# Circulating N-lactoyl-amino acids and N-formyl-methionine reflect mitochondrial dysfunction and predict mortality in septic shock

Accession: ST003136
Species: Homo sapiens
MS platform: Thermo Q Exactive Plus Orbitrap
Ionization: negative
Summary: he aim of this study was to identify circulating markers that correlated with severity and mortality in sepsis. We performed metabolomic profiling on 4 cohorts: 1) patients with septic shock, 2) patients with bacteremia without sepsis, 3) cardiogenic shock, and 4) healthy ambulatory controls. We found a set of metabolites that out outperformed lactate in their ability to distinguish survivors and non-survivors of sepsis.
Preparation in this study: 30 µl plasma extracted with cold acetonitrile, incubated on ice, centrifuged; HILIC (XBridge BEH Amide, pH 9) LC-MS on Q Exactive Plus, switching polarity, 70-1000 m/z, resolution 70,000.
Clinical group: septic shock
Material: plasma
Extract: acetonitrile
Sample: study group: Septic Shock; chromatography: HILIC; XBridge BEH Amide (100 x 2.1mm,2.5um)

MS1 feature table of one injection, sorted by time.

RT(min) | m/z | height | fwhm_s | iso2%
4.26 | 185.043 | 1.1e5 | 8 | -
4.26 | 109.041 | 9.8e4 | 49 | -
4.26 | 334.043 | 6.0e4 | 11 | -
4.26 | 151.040 | 3.2e4 | 28 | -
4.28 | 541.265 | 7.2e5 | 6 | -
4.28 | 91.051 | 5.2e5 | 6 | -
4.28 | 233.078 | 2.5e5 | 6 | -
4.28 | 143.046 | 1.9e5 | 6 | -
4.28 | 119.045 | 1.6e5 | 7 | -
4.28 | 201.053 | 1.5e5 | 6 | -
4.28 | 296.073 | 1.2e5 | 6 | -
4.28 | 157.087 | 7.4e4 | 53 | -
4.28 | 122.024 | 6.7e4 | 6 | -
4.28 | 229.048 | 5.8e4 | 5 | -
4.28 | 203.051 | 5.6e4 | 7 | -
4.28 | 125.036 | 5.2e4 | 11 | -
4.28 | 250.982 | 4.2e4 | 13 | -
4.30 | 153.030 | 7.3e5 | 5 | -
4.30 | 301.021 | 4.2e5 | 6 | 35
4.30 | 306.058 | 3.3e5 | 6 | -
4.30 | 265.044 | 3.1e5 | 7 | -
4.30 | 487.132 | 1.9e5 | 5 | -
4.30 | 103.015 | 1.8e5 | 5 | -
4.30 | 325.065 | 1.4e5 | 7 | -
4.30 | 273.073 | 1.2e5 | 5 | -
4.30 | 328.040 | 1.1e5 | 5 | -
4.30 | 356.099 | 1.1e5 | 4 | -
4.30 | 244.059 | 1.1e5 | 5 | -
4.30 | 302.110 | 1.0e5 | 7 | -
4.30 | 217.052 | 8.4e4 | 10 | -
4.30 | 279.039 | 7.8e4 | 6 | -
4.30 | 203.056 | 7.2e4 | 5 | -
4.30 | 220.062 | 6.8e4 | 8 | -
4.30 | 183.041 | 6.7e4 | 5 | -
4.30 | 383.024 | 6.3e4 | 6 | -
4.30 | 99.957 | 5.2e4 | 16 | -
4.30 | 135.971 | 4.2e4 | 23 | -
4.30 | 140.046 | 3.9e4 | 34 | -
4.32 | 294.113 | 3.9e5 | 6 | -
4.32 | 574.092 | 3.8e5 | 7 | -
4.32 | 327.024 | 2.0e5 | 7 | -
4.32 | 580.112 | 1.9e5 | 5 | -
4.32 | 350.039 | 1.8e5 | 6 | -
4.32 | 509.113 | 9.0e4 | 5 | -
4.32 | 200.104 | 8.8e4 | 10 | -
4.32 | 589.232 | 7.6e4 | 7 | -
4.32 | 329.021 | 7.0e4 | 6 | -
4.32 | 416.011 | 6.5e4 | 6 | -
4.32 | 347.047 | 5.6e4 | 6 | -
4.32 | 327.045 | 4.5e4 | 7 | -
4.32 | 407.069 | 4.3e4 | 5 | -
4.32 | 123.020 | 3.3e4 | 35 | -
4.34 | 131.046 | 8.4e5 | 6 | -
4.34 | 362.084 | 8.1e5 | 5 | -
4.34 | 427.085 | 3.3e5 | 5 | -
4.34 | 212.002 | 1.7e5 | 6 | -
4.34 | 384.080 | 1.5e5 | 5 | -
4.34 | 539.250 | 1.4e5 | 8 | -
4.34 | 124.023 | 1.1e5 | 6 | -
4.34 | 412.039 | 1.1e5 | 6 | -
4.34 | 168.012 | 1.0e5 | 6 | -
4.34 | 410.060 | 5.9e4 | 5 | -
4.34 | 394.029 | 5.7e4 | 5 | -
4.34 | 434.021 | 5.6e4 | 6 | -
4.34 | 227.129 | 4.3e4 | 14 | -
4.34 | 143.916 | 3.7e4 | 17 | -
4.34 | 269.212 | 3.5e4 | 24 | -
4.36 | 140.010 | 7.4e5 | 8 | -
4.36 | 254.080 | 5.1e5 | 5 | -
4.36 | 139.026 | 3.3e5 | 8 | -
4.36 | 389.021 | 3.2e5 | 6 | -
4.36 | 244.083 | 3.0e5 | 5 | -
4.36 | 184.013 | 2.2e5 | 8 | -
4.36 | 96.021 | 2.1e5 | 8 | -
4.36 | 97.005 | 2.1e5 | 10 | -
4.36 | 256.077 | 1.9e5 | 5 | -
4.36 | 281.099 | 1.6e5 | 4 | -
4.36 | 367.039 | 1.3e5 | 5 | -
4.36 | 189.005 | 9.6e4 | 7 | -
4.36 | 112.999 | 8.1e4 | 35 | -
4.36 | 337.052 | 7.5e4 | 5 | -
4.36 | 300.952 | 7.4e4 | 6 | -
4.36 | 125.900 | 6.8e4 | 13 | -
4.36 | 446.980 | 5.4e4 | 6 | -
4.36 | 171.139 | 5.1e4 | 28 | -
4.36 | 186.987 | 3.5e4 | 6 | -
4.36 | 157.062 | 3.1e4 | 12 | -
4.36 | 132.038 | 3.1e4 | 14 | -
4.36 | 191.002 | 2.9e4 | 5 | -
4.38 | 146.046 | 7.1e5 | 5 | -
4.38 | 240.975 | 3.0e5 | 10 | -
4.38 | 98.949 | 2.9e5 | 18 | -
4.38 | 613.359 | 2.5e5 | 6 | -
4.38 | 244.094 | 1.5e5 | 7 | -
4.38 | 204.998 | 1.3e5 | 11 | -
4.38 | 265.019 | 1.1e5 | 11 | -
4.38 | 242.972 | 9.4e4 | 10 | -
4.38 | 154.062 | 9.4e4 | 7 | -
4.38 | 100.946 | 9.3e4 | 11 | -
4.38 | 322.978 | 5.7e4 | 10 | -
